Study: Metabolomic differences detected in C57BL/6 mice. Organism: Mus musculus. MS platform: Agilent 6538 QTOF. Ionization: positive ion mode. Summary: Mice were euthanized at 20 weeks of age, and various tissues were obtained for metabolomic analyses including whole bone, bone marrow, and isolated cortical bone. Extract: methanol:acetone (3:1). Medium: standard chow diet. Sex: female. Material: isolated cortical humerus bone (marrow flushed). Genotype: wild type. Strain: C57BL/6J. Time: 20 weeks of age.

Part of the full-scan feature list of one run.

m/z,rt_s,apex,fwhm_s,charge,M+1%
713.437,65,1.1e6,11,1,38
729.410,65,2.5e5,8,1,40
313.239,65,2.2e4,10,-,-
764.539,65,1.6e4,8,1,49
751.507,65,8.6e3,20,-,-
736.510,67,5.3e5,8,1,29
708.476,67,4.0e5,11,1,48
102.127,67,2.1e5,16,-,-
312.230,67,1.3e5,15,-,-
231.117,67,5.6e4,14,1,10
688.513,68,6.5e4,10,1,35
660.478,68,4.7e4,12,1,37
681.413,68,2.5e4,11,1,36
509.276,68,1.1e4,8,-,-
628.336,70,3.4e5,19,1,37
377.173,70,1.7e4,22,1,18
771.478,70,1.5e4,8,-,-
794.551,71,1.7e4,7,-,-
534.379,71,9.0e3,8,-,-
560.539,71,8.5e3,7,-,-
766.521,71,8.3e3,15,1,55
574.424,71,7.9e3,10,1,40
214.136,72,7.7e5,35,1,10
780.536,72,4.9e5,11,1,42
757.458,72,4.2e5,16,-,-
752.509,72,2.7e5,8,1,44
774.437,72,6.0e4,10,1,46
759.470,72,5.1e4,16,-,-
243.117,74,3.6e4,16,1,12
598.331,74,2.9e4,10,-,-
604.438,75,9.6e5,11,1,36
709.476,75,5.8e4,5,1,31
704.511,75,3.5e4,12,-,-
578.406,75,1.9e4,15,1,16
725.433,75,1.4e4,20,1,51
192.155,76,1.0e6,23,1,10
174.143,76,4.7e5,27,-,-
156.135,76,7.4e4,26,1,11
556.437,76,7.1e4,10,1,34
732.542,76,7.1e4,11,1,41
175.150,76,4.9e4,26,-,-
116.106,76,4.7e4,10,1,8
618.446,76,1.5e4,12,1,39
259.108,76,8.5e3,25,-,-
356.256,78,8.3e4,18,1,20
262.196,78,2.0e4,22,1,20
475.260,78,1.2e4,14,-,-
267.056,78,9.2e3,18,-,-
648.459,79,1.4e6,8,1,36
662.473,79,2.9e4,10,1,38
444.272,79,2.3e4,16,1,22
794.522,79,1.6e4,12,1,48
475.253,79,1.3e4,12,-,-
839.575,79,9.1e3,5,-,-
824.562,80,3.4e5,10,1,45
621.434,80,1.2e5,11,1,22
600.460,80,9.3e4,10,1,32
817.457,80,7.5e4,14,1,43
134.113,80,5.9e4,63,1,9
797.534,80,5.2e4,14,1,29
400.250,80,2.1e4,16,1,24
625.489,80,1.7e4,8,1,32
216.140,80,8.1e3,38,-,-
639.395,80,8.1e3,12,-,-
776.568,82,4.1e4,12,1,47
342.244,82,1.7e4,12,1,20
298.220,82,1.4e4,16,-,-
326.210,82,1.1e4,14,1,23
114.088,82,9.6e3,40,-,-
692.488,83,9.1e5,12,1,40
321.123,83,4.1e4,20,1,17
706.497,83,2.9e4,14,-,-
311.198,83,1.3e4,19,-,-
683.421,83,1.2e4,12,1,35
769.461,83,1.1e4,23,1,40
669.410,85,7.2e5,8,1,35
664.453,85,4.6e5,10,1,42
685.386,85,2.2e5,10,1,37
644.488,85,6.2e4,15,1,35
748.536,85,2.1e4,40,1,41
303.135,85,2.0e4,16,1,16
488.298,85,1.5e4,14,1,25
311.205,85,1.1e4,15,-,-
370.235,85,9.7e3,18,-,-
333.182,86,7.1e4,19,1,15
616.459,86,4.1e4,10,1,36
319.132,86,3.7e4,15,1,15
275.141,86,3.2e4,8,1,14
637.383,86,1.8e4,10,1,28
284.179,86,1.6e4,34,1,20
287.053,86,1.3e4,19,-,-
385.137,86,1.0e4,16,-,-
347.164,87,1.5e4,16,-,-
815.470,87,8.8e3,8,1,48
868.586,89,6.6e4,22,1,49
289.036,89,3.6e4,25,1,13
421.196,89,1.9e4,19,1,20
174.010,89,1.5e4,23,-,-
737.510,90,1.7e5,7,-,-
840.558,90,5.1e4,18,-,-
173.076,90,3.7e4,27,-,-
861.487,90,3.7e4,18,1,44
195.117,90,1.4e4,18,-,-
722.495,90,9.8e3,14,1,40
713.437,91,8.0e5,11,1,39
708.476,91,3.8e5,12,1,46
729.410,91,1.9e5,12,1,36
727.449,91,1.7e4,14,1,40
660.478,93,4.1e4,14,1,33
681.413,93,1.5e4,16,1,38
661.480,93,1.5e4,8,1,27
386.230,93,9.8e3,20,1,24
665.439,94,7.1e4,7,-,-
217.097,95,9.6e5,20,1,9
363.155,95,2.8e4,34,-,-
391.188,95,1.3e4,18,1,26
820.592,95,1.1e4,30,1,53
813.485,95,9.0e3,22,1,46
465.222,97,1.5e4,20,1,26
792.553,97,1.3e4,29,1,52
120.101,97,8.5e3,8,-,-
771.478,98,1.6e4,16,1,45
773.431,100,1.2e5,19,1,43
757.458,101,6.9e5,14,1,42
752.509,101,2.5e5,15,1,47
705.508,102,1.3e4,18,1,26
710.468,104,2.9e4,11,1,27
884.586,105,1.6e4,30,-,-
435.215,105,1.1e4,16,1,31
905.510,105,1.1e4,25,1,51
509.252,106,1.4e4,25,-,-
219.106,108,1.4e4,29,-,-
120.097,108,1.2e4,7,-,-
112.072,109,1.3e4,37,-,-
796.533,110,1.1e5,20,1,58
815.500,110,1.5e4,19,1,45
801.487,112,5.0e5,14,1,43
270.975,112,1.0e4,40,-,-
294.932,112,9.9e3,35,-,-
836.581,112,7.7e3,22,1,50
825.571,113,3.5e4,8,-,-
135.001,113,2.0e4,53,-,-
869.477,113,8.0e3,16,1,47
753.492,115,8.5e4,11,1,39
776.558,115,1.5e4,11,-,-
412.237,115,7.9e3,10,2,38
102.088,116,8.9e4,93,1,8
239.142,116,5.0e4,18,-,-
197.001,116,5.0e4,19,1,8
407.182,116,2.9e4,25,1,19
203.011,116,2.1e4,35,-,-
864.614,116,7.5e3,19,1,55
138.101,117,8.6e4,35,-,-
284.203,117,4.9e4,16,1,15
218.982,117,3.3e4,19,1,6
912.612,117,1.2e4,54,1,59
354.958,117,9.7e3,18,-,-
337.123,117,7.6e3,27,1,22
240.149,117,7.6e3,15,-,-
160.132,117,7.4e3,29,-,-
286.971,119,1.1e4,19,-,-
841.549,120,3.5e4,37,-,-
869.591,120,2.4e4,12,1,32
553.275,120,1.1e4,22,-,-
859.529,121,1.4e4,15,1,46
139.104,121,9.2e3,18,-,-
845.516,123,3.4e5,12,1,46
434.250,123,5.9e4,10,2,45
261.128,124,2.3e6,20,1,10
124.082,124,8.4e5,7,-,-
153.039,124,1.4e4,27,-,-
913.500,124,7.5e3,8,1,43
797.515,125,8.1e4,12,1,42
410.255,125,1.8e4,7,2,47
362.924,125,8.7e3,40,-,-
328.230,127,2.4e4,16,1,21
283.172,127,1.6e4,18,-,-
451.212,127,1.5e4,25,-,-
463.274,131,9.9e3,15,2,56
130.155,132,3.8e4,44,1,10
903.555,132,1.1e4,14,1,50
106.112,132,8.9e3,23,-,-
230.245,132,8.4e3,26,-,-
889.538,134,1.9e5,12,1,46
456.264,134,1.6e5,12,2,48
203.046,134,1.3e4,18,-,-
685.833,134,7.7e3,15,-,-
889.797,134,7.3e3,33,-,-
305.154,136,1.3e6,18,1,13
432.267,136,6.2e4,12,2,46
841.536,136,5.6e4,14,1,44
120.101,139,4.3e4,89,-,-
137.106,139,2.7e4,42,-,-
226.948,142,9.0e4,44,1,5
158.959,142,2.9e4,53,-,-
372.252,142,2.1e4,15,1,18
583.873,142,1.1e4,30,-,-
344.222,142,9.6e3,16,1,21
719.843,142,8.3e3,25,-,-
351.180,143,2.7e4,16,1,14
349.286,143,2.4e4,15,-,-
485.282,143,1.9e4,11,2,52
216.918,143,1.3e4,44,-,-
495.231,143,1.2e4,23,1,25
430.908,143,1.1e4,44,-,-
515.882,143,1.1e4,40,-,-
736.831,143,8.6e3,34,-,-
651.855,143,8.3e3,37,-,-
787.831,143,7.2e3,23,-,-
478.275,144,2.0e5,12,2,53
350.184,144,1.4e5,16,-,-
933.562,144,6.8e4,16,1,51
929.592,144,1.7e4,29,1,46
447.894,144,1.5e4,29,-,-
379.913,144,1.0e4,40,-,-
804.819,144,8.6e3,35,-,-
872.804,144,7.7e3,34,-,-
475.799,146,1.5e4,12,-,-
212.140,146,1.4e4,95,-,-
668.844,146,9.2e3,35,-,-
957.784,146,7.1e3,30,-,-
349.176,147,9.9e5,16,-,-
885.567,147,3.0e4,31,1,47
600.860,147,1.2e4,37,-,-
753.826,147,9.9e3,33,-,-
821.808,147,8.1e3,33,-,-
311.923,147,7.1e3,40,-,-
454.276,149,9.7e4,16,2,48
243.936,149,6.3e4,35,-,-
327.197,149,1.5e4,16,1,17
260.925,149,1.2e4,16,-,-
617.850,149,1.2e4,18,-,-
532.877,149,1.1e4,37,-,-
396.904,149,1.1e4,29,-,-
226.152,149,1.0e4,116,-,-
413.891,149,9.2e3,15,-,-
702.831,149,9.1e3,12,-,-
634.839,149,9.1e3,12,-,-
328.917,149,8.6e3,12,-,-
855.793,149,7.1e3,11,-,-
104.104,150,3.7e6,84,1,5
107.965,150,9.0e4,35,-,-
464.885,150,1.5e4,34,-,-
365.153,150,1.4e4,14,1,19
549.861,150,1.2e4,16,-,-
481.879,150,1.2e4,15,-,-
175.952,150,1.2e4,34,-,-
345.902,150,8.9e3,12,-,-
838.804,150,8.4e3,15,-,-
906.788,150,7.9e3,29,-,-
328.910,150,7.6e3,16,-,-
566.855,150,7.4e3,12,-,-
123.088,151,6.4e5,57,-,-
685.842,151,9.4e3,25,-,-
770.812,151,7.6e3,14,-,-
507.300,155,2.4e4,16,2,54
539.262,155,7.9e3,23,-,-
500.290,157,1.6e5,11,2,53
977.594,157,2.0e4,30,1,54
498.301,158,8.8e4,26,2,52
497.812,158,2.0e4,12,-,-
508.280,159,1.7e4,10,2,49
393.206,161,1.0e6,15,1,17
476.292,161,1.1e5,26,2,50
473.813,161,2.4e4,8,2,40
416.278,161,9.9e3,18,-,-
388.249,162,4.8e4,11,1,20
484.279,162,2.2e4,10,2,56
316.980,162,1.5e4,15,1,11
409.178,164,1.9e5,10,1,17
202.987,164,4.0e4,23,1,8
371.159,164,2.9e4,11,1,27
385.171,164,7.3e3,14,-,-
181.007,165,1.1e5,18,1,7
218.962,165,1.1e4,22,-,-
166.128,165,1.0e4,105,-,-
119.032,165,1.0e4,20,-,-
313.048,166,1.7e4,19,1,14
110.031,166,1.1e4,23,-,-
159.025,168,4.6e4,19,-,-
116.102,168,3.3e4,54,-,-
196.982,168,1.6e4,16,1,12
415.250,168,1.5e4,14,-,-
139.104,168,9.6e3,40,-,-
537.293,168,8.6e3,14,2,56
217.103,168,7.6e3,46,-,-
137.041,169,1.9e5,22,-,-
432.274,169,5.8e4,14,-,-
291.062,169,2.2e4,14,1,14
519.823,169,1.8e4,16,-,-
529.310,169,1.7e4,31,2,49
140.103,169,1.4e4,16,1,12
541.841,169,7.8e3,14,-,-
522.300,170,6.4e4,26,2,57
530.287,170,3.4e4,11,2,56
506.290,173,4.2e4,16,2,57
495.827,173,2.1e4,22,1,20
152.115,173,1.6e4,112,-,-
433.280,173,1.1e4,14,1,25
973.618,173,1.1e4,12,1,66
123.939,173,9.2e3,52,-,-
437.227,174,8.8e5,15,1,19
453.201,174,3.6e5,14,1,19
138.097,174,1.2e5,104,-,-
517.835,174,1.4e4,25,2,61
380.008,174,1.0e4,25,-,-
989.592,174,7.4e3,11,1,53
124.082,176,9.3e5,26,1,8
205.063,176,3.1e5,23,1,7
460.307,176,1.3e4,15,1,30
312.021,177,1.1e4,16,-,-
221.035,177,1.1e4,27,-,-
266.068,177,9.2e3,33,-,-
291.133,179,2.1e4,16,-,-
243.019,179,1.1e4,15,-,-
262.196,179,1.0e4,59,-,-
227.048,180,1.1e5,41,1,9
139.104,180,1.1e4,41,-,-
120.097,181,4.0e4,14,-,-
118.120,181,3.1e4,132,-,-
559.312,181,9.5e3,15,2,66
371.159,183,3.3e4,8,1,23
553.234,183,1.2e4,11,-,-
439.141,183,1.1e4,7,1,17
541.833,183,7.6e3,15,-,-
103.952,184,1.4e5,80,-,-
105.951,184,6.6e4,79,-,-
544.313,184,3.7e4,45,1,23
552.801,184,1.5e4,34,1,23
357.143,184,1.4e4,10,-,-
387.133,184,7.6e3,11,1,22
295.033,185,1.6e4,44,-,-
244.072,185,1.3e4,20,-,-
363.016,185,1.3e4,20,-,-
343.126,185,8.5e3,10,-,-
481.253,187,6.5e5,14,1,22
520.315,187,8.1e4,23,2,54
528.302,187,5.6e4,20,2,53
536.286,187,1.3e4,14,2,40
476.299,188,3.4e4,15,1,24
497.230,189,3.8e5,14,1,22
542.327,189,5.4e4,12,1,20
549.241,189,1.4e4,12,-,-
504.328,189,1.4e4,14,1,31
539.852,189,1.0e4,20,-,-
162.123,192,1.5e4,110,-,-
363.023,192,1.3e4,8,-,-
120.097,194,3.6e4,12,-,-
148.110,194,2.0e4,87,-,-
581.321,195,8.1e3,26,2,91
116.106,196,1.9e4,44,-,-
158.959,196,1.5e4,35,-,-
573.840,196,7.2e3,22,-,-
520.323,198,2.0e4,12,1,29
541.259,200,3.2e5,14,-,-
550.318,200,6.1e4,20,2,56
542.829,200,3.7e4,19,1,10
558.301,200,2.1e4,18,2,59
551.314,200,2.0e4,11,-,-
106.112,200,8.0e3,15,-,-
540.353,200,7.1e3,20,-,-
525.285,202,4.5e5,11,-,-
593.263,202,1.8e4,16,1,30
596.334,202,7.2e3,8,-,-
526.282,203,1.1e5,12,1,21
542.254,203,7.8e4,10,1,47
548.353,203,1.1e4,12,-,-
552.302,206,2.7e4,35,1,34
544.816,206,2.2e4,35,-,-
560.292,206,7.4e3,18,2,54
603.335,209,8.0e3,20,2,64
242.922,213,2.2e4,29,-,-
116.102,213,1.5e4,16,-,-
585.277,214,2.0e5,11,1,30
572.325,214,6.5e4,18,2,54
564.341,214,6.4e4,16,2,59
580.315,214,2.3e4,16,2,58
637.295,214,1.7e4,10,1,28
561.865,214,7.1e3,19,-,-
574.315,215,2.0e4,30,2,67
592.383,215,1.0e4,10,-,-
122.095,217,4.0e5,83,-,-
569.309,217,3.6e5,11,1,25
365.100,217,4.6e4,11,1,13
108.077,217,4.2e4,80,-,-
566.325,217,3.3e4,19,2,65
216.918,217,3.0e4,18,-,-
150.123,217,2.9e4,105,-,-
120.101,218,3.3e4,53,-,-
588.343,218,1.8e4,25,-,-
218.915,218,1.0e4,14,-,-
627.265,218,7.5e3,7,-,-
121.086,219,1.1e4,83,-,-
206.890,219,8.9e3,14,-,-
104.104,222,5.8e6,49,1,5
112.895,228,5.9e4,22,-,-
594.340,228,3.6e4,14,2,66
586.860,228,1.8e4,18,2,42
114.891,229,3.0e4,22,-,-
112.046,229,2.0e4,42,1,8
